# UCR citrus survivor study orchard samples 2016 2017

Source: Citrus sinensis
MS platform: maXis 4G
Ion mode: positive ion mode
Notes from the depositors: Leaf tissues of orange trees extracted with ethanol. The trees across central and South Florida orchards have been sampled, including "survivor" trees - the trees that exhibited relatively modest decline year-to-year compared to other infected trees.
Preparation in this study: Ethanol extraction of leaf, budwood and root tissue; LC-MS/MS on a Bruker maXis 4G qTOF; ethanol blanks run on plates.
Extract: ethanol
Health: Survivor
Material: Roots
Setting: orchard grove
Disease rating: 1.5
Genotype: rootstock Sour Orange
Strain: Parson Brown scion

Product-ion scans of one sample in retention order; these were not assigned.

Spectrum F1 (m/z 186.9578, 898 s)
90.944, 113; 105.936, 125; 114.968, 113; 117.940, 117; 117.980, 280; 118.939, 113; 119.951, 297; 119.978, 188; 128.952, 222; 131.977, 117; 132.965, 159; 135.936, 96; 137.953, 96; 145.931, 560; 161.975, 117; 163.942, 999; 176.074, 159; 178.987, 121; 180.040, 121; 181.953, 522; 184.972, 318; 185.055, 171

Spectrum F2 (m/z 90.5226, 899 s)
81.938, 58; 86.005, 101; 87.004, 999

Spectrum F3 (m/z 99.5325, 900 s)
74.936, 44; 78.000, 46; 86.007, 114; 87.005, 999; 88.005, 81; 88.024, 54; 90.949, 98; 96.009, 538; 97.010, 77

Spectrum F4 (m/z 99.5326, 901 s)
77.999, 67; 86.008, 123; 87.005, 999; 88.024, 79; 90.948, 111; 95.010, 73; 96.010, 677; 97.011, 114

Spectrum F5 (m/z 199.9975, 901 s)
90.946, 301; 96.995, 94; 107.951, 125; 114.973, 844; 125.005, 119; 125.961, 286; 128.951, 999; 131.975, 94; 135.943, 366; 138.967, 110; 145.945, 119; 146.961, 323; 153.958, 703; 158.133, 94; 158.963, 746; 170.956, 85; 174.975, 387; 176.015, 335; 176.972, 889; 194.992, 137; 197.947, 97; 199.995, 104
